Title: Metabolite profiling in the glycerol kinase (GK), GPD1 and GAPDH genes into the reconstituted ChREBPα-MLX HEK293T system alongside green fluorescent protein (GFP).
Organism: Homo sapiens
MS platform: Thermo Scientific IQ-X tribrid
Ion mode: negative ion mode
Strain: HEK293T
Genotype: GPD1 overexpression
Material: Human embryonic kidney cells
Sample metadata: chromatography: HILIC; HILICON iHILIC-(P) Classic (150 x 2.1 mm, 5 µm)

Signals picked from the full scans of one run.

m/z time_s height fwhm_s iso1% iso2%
81.953 417 4.0e4 7 - -
364.092 417 3.9e4 13 16 -
503.112 417 3.2e4 9 23 -
374.037 417 2.0e4 6 - -
196.028 417 1.8e4 10 - -
503.044 417 1.6e4 6 - -
123.642 417 1.6e4 9 - -
662.021 417 1.5e4 10 - -
628.059 417 1.5e4 6 - -
125.004 418 7.9e4 9 - -
241.012 418 5.5e4 9 - -
787.036 418 2.0e4 9 - -
366.026 418 1.7e4 7 - -
245.095 419 1.1e5 7 - -
324.087 419 2.6e4 7 - -
244.099 419 2.5e4 6 19 -
250.039 419 2.3e4 7 - -
72.009 421 1.9e5 10 - -
322.095 421 1.7e5 7 10 -
267.065 421 9.7e4 7 - -
305.104 421 6.0e4 9 - -
321.098 421 4.7e4 7 - -
247.093 421 2.4e4 9 - -
488.112 421 2.2e4 7 - -
160.044 421 1.8e4 9 - -
265.047 421 1.4e4 9 - -
382.104 422 2.0e5 7 - -
129.019 422 8.3e4 9 - -
399.095 422 5.9e4 6 - -
159.030 422 5.9e4 10 - -
508.128 422 4.9e4 6 - -
160.061 422 4.2e4 22 - -
297.076 422 3.3e4 9 - -
188.056 422 3.1e4 10 - -
299.024 422 2.9e4 9 - -
281.021 422 2.4e4 9 - -
443.121 422 2.1e4 7 - -
363.098 422 1.9e4 9 - -
156.007 422 1.4e4 7 - -
250.093 424 6.8e4 7 - -
280.104 424 3.7e4 22 - -
202.035 424 3.5e4 12 - -
431.091 424 2.8e4 16 - -
287.037 424 2.7e4 12 - -
413.110 424 2.7e4 6 - -
189.077 424 2.4e4 9 - -
186.088 424 2.2e4 7 - -
328.125 424 1.9e4 7 - -
275.065 424 1.8e4 7 - -
209.066 424 1.5e4 7 - -
279.065 424 1.4e4 9 - -
203.092 424 1.3e4 7 - -
397.116 425 9.6e4 8 14 -
158.046 425 9.1e4 8 - -
245.043 425 9.0e4 8 - -
188.068 425 5.8e4 8 - -
167.046 425 4.7e4 8 11 -
194.049 425 3.9e4 9 - -
145.014 425 3.9e4 7 - -
232.082 425 3.3e4 9 - -
193.035 425 3.3e4 12 - -
218.067 425 2.6e4 8 - -
247.040 425 2.6e4 8 - -
396.119 425 2.4e4 8 - -
166.532 425 1.5e4 6 - -
200.056 427 2.4e5 9 8 -
220.028 427 7.8e4 8 - -
243.027 427 7.6e4 9 - -
202.018 427 5.5e4 8 - -
204.033 427 4.3e4 9 - -
120.012 427 3.0e4 9 - -
186.041 427 1.8e4 8 - -
341.219 427 1.5e4 8 - -
344.146 427 1.4e4 11 - -
175.061 428 7.7e4 8 - -
283.030 428 4.3e4 12 - -
376.136 428 2.8e4 8 - -
208.934 428 2.5e4 11 - -
399.131 428 1.7e4 6 - -
436.113 428 1.7e4 9 - -
267.072 430 1.1e5 9 11 -
237.055 430 1.0e5 9 8 -
547.169 430 9.6e4 11 25 -
347.075 430 5.0e4 16 - -
194.906 430 4.9e4 16 - -
403.555 430 4.8e4 8 32 -
311.099 430 3.8e4 9 - -
269.088 430 3.8e4 15 - -
263.071 430 3.2e4 6 - -
361.007 430 3.2e4 11 - -
228.064 430 2.6e4 8 - -
546.172 430 2.3e4 11 - -
209.012 430 2.2e4 8 - -
330.130 430 2.0e4 9 - -
445.083 430 1.7e4 9 - -
349.072 430 1.5e4 12 - -
143.035 431 1.7e5 24 7 -
495.164 431 1.1e5 8 19 -
432.129 431 9.3e4 8 15 -
217.083 431 8.9e4 11 7 -
305.064 431 5.6e4 8 - -
95.014 431 4.7e4 15 - -
166.054 431 4.5e4 19 - -
808.118 431 3.6e4 8 - -
181.014 431 2.6e4 9 - -
494.167 431 2.6e4 6 - -
458.114 431 2.6e4 6 - -
324.123 431 2.3e4 6 - -
243.098 431 2.2e4 18 - -
215.045 431 2.2e4 12 - -
578.187 431 2.1e4 6 - -
189.088 431 2.0e4 6 - -
83.014 431 2.0e4 18 - -
555.155 431 1.9e4 8 - -
149.045 431 1.7e4 19 - -
205.052 431 1.4e4 11 - -
499.147 431 1.4e4 6 - -
158.028 431 1.4e4 18 - -
277.033 431 1.3e4 9 - -
202.072 433 1.7e5 9 9 -
348.106 433 1.7e5 6 11 -
259.057 433 1.5e5 6 9 5
310.114 433 1.1e5 7 - -
85.029 433 1.0e5 16 - -
278.981 433 9.7e4 14 16 -
119.035 433 6.9e4 18 - -
424.126 433 6.4e4 7 - -
180.088 433 5.5e4 8 - -
222.062 433 2.7e4 12 - -
416.141 433 2.6e4 7 - -
125.024 433 2.4e4 19 - -
379.105 433 2.2e4 6 - -
246.020 433 2.2e4 7 - -
286.104 433 2.0e4 12 - -
263.125 433 2.0e4 6 - -
143.082 433 1.7e4 8 - -
236.060 433 1.7e4 13 - -
331.151 433 1.7e4 7 - -
594.182 434 6.1e4 7 - -
474.109 434 3.8e4 6 - -
100.986 434 1.8e4 19 - -
145.050 436 1.4e5 10 - -
275.088 436 6.1e4 10 - -
256.076 436 2.3e4 7 - -
230.067 436 1.7e4 10 - -
111.971 436 1.6e4 6 - -
117.019 437 2.2e5 9 - -
573.127 437 1.7e5 6 - -
249.055 437 1.7e5 6 - -
266.088 437 1.6e5 7 - -
73.029 437 1.5e5 6 - -
265.148 437 1.5e5 21 14 -
247.039 437 1.2e5 7 - -
151.013 437 1.1e5 9 - -
191.020 437 1.1e5 16 - -
324.087 437 1.0e5 9 - -
268.104 437 9.6e4 6 - -
165.019 437 9.2e4 21 - -
126.905 437 8.5e4 21 - -
116.960 437 8.0e4 19 - -
303.033 437 6.5e4 7 - -
75.009 437 6.3e4 15 - -
192.088 437 6.0e4 10 - -
248.023 437 5.7e4 7 - -
172.958 437 5.5e4 16 - -
96.977 437 5.4e4 10 - -
183.041 437 5.3e4 7 - -
611.083 437 5.1e4 6 - -
71.515 437 4.9e4 7 - -
249.109 437 4.9e4 7 - -
189.040 437 4.6e4 19 - -
111.009 437 4.6e4 12 - -
192.018 437 4.4e4 9 - -
71.516 437 4.4e4 7 - -
170.997 437 4.3e4 18 - -
593.144 437 4.0e4 6 - -
203.104 437 3.7e4 6 - -
216.088 437 3.1e4 13 - -
272.150 437 3.0e4 7 - -
77.970 437 2.8e4 9 - -
344.110 437 2.7e4 6 - -
242.052 437 2.7e4 18 - -
390.034 437 2.6e4 6 - -
195.041 437 2.6e4 6 - -
205.072 437 2.4e4 9 - -
171.077 437 2.4e4 16 - -
103.999 437 2.3e4 18 - -
433.039 437 2.3e4 10 - -
305.099 437 2.3e4 12 - -
219.051 437 2.3e4 13 - -
272.054 437 2.2e4 4 - -
188.093 437 2.2e4 9 - -
127.040 437 2.2e4 9 - -
184.061 437 2.1e4 6 - -
239.077 437 2.1e4 7 - -
221.067 437 2.0e4 10 - -
239.140 437 2.0e4 24 - -
169.062 437 2.0e4 10 - -
96.045 437 2.0e4 9 - -
201.040 437 1.9e4 21 - -
